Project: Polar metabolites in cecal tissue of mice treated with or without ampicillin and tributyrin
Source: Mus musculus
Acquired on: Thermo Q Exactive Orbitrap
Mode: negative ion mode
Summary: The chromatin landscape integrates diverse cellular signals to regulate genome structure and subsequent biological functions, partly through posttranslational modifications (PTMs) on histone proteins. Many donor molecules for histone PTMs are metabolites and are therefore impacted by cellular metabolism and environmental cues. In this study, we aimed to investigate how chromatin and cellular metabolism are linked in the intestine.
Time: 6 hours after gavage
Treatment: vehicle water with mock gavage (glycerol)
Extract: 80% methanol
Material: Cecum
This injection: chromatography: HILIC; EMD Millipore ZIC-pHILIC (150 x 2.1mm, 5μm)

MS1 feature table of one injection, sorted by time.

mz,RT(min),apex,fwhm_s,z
164.000,14.40,3.0e4,18,-
190.036,14.40,3.0e4,51,-
74.025,14.44,2.6e5,21,-
172.958,14.47,1.2e5,18,-
113.036,14.47,1.2e5,14,-
170.021,14.47,6.8e4,18,-
198.954,14.47,4.8e4,23,-
189.077,14.47,4.4e4,27,-
175.061,14.47,4.3e4,35,-
278.043,14.47,3.2e4,12,-
254.015,14.47,3.0e4,20,-
231.098,14.47,2.8e4,14,-
199.034,14.50,6.5e4,12,-
104.035,14.50,6.2e4,8,-
114.020,14.50,5.4e4,23,-
125.900,14.50,4.3e4,20,-
160.976,14.50,4.1e4,57,-
244.959,14.50,2.8e4,18,-
73.025,14.53,1.1e5,10,-
159.066,14.53,5.9e4,27,-
68.014,14.53,5.4e4,8,-
95.976,14.53,4.4e4,18,-
164.984,14.53,4.2e4,25,-
120.057,14.53,4.1e4,14,-
138.987,14.57,6.5e4,57,-
179.997,14.57,4.3e4,31,-
143.916,14.57,2.8e4,10,-
112.052,14.60,1.4e5,18,-
107.036,14.63,2.0e5,16,-
187.061,14.63,4.3e4,18,-
108.020,14.63,3.2e4,12,-
107.025,14.63,2.9e4,14,-
198.008,14.66,3.3e4,29,-
318.022,14.66,2.9e4,16,-
730.091,14.67,8.0e4,18,1
746.064,14.67,3.5e4,20,1
562.036,14.67,3.1e4,18,1
282.036,14.70,6.7e4,20,-
462.093,14.70,1.1e5,18,1
451.087,14.70,6.8e4,14,1
503.119,14.70,3.4e4,20,1
467.061,14.70,2.7e4,14,-
105.019,14.73,6.4e4,49,-
240.045,14.73,5.0e4,18,-
61.008,14.73,3.0e4,23,-
556.165,14.74,3.0e5,14,1
471.070,14.74,6.0e4,14,1
569.098,14.74,5.1e4,14,1
108.042,14.76,2.1e5,16,-
72.009,14.76,3.9e4,23,-
583.094,14.77,1.1e5,16,1
538.083,14.77,1.1e5,12,1
599.068,14.77,5.2e4,14,1
445.981,14.77,3.9e4,12,1
131.083,14.79,2.4e5,18,1
196.028,14.79,5.2e4,14,-
390.081,14.79,3.8e4,12,-
522.088,14.80,2.5e5,10,1
688.173,14.80,1.2e5,12,1
715.102,14.80,8.5e4,14,1
766.109,14.80,5.4e4,16,1
444.033,14.80,3.3e4,16,1
521.152,14.80,2.9e4,12,1
450.030,14.80,2.9e4,20,-
557.144,14.80,2.7e4,18,1
73.025,14.83,8.8e4,20,-
125.900,14.83,3.7e4,12,-
241.012,14.83,3.3e4,16,-
341.109,14.83,3.0e4,23,-
731.074,14.83,3.7e4,14,1
59.014,14.86,7.5e4,22,-
387.114,14.86,6.0e4,20,1
414.043,14.86,4.8e4,16,-
653.140,14.87,1.0e5,16,1
367.052,14.89,5.9e4,16,-
219.014,14.89,4.4e4,57,-
359.043,14.89,3.6e4,14,-
242.076,14.89,3.3e4,20,-
112.988,14.89,3.1e4,8,-
115.004,14.93,1.5e5,20,-
278.998,14.93,5.2e4,18,-
142.999,14.93,5.1e4,25,-
125.900,14.93,4.5e4,8,-
675.123,14.93,3.3e4,12,1
635.144,15.00,3.5e4,10,1
328.058,15.02,8.6e4,16,-
274.104,15.02,4.8e4,16,-
344.032,15.02,3.3e4,14,-
307.115,15.02,3.2e4,16,-
92.026,15.06,6.6e4,12,-
118.041,15.06,3.4e4,12,-
120.057,15.06,3.3e4,18,-
163.062,15.06,2.9e4,8,-
133.051,15.06,2.9e4,14,-
455.085,15.06,4.4e4,21,1
191.056,15.09,1.0e5,21,-
324.093,15.09,5.5e4,16,-
125.900,15.09,3.6e4,10,-
511.125,15.09,2.7e4,14,1
110.985,15.12,1.9e5,8,-
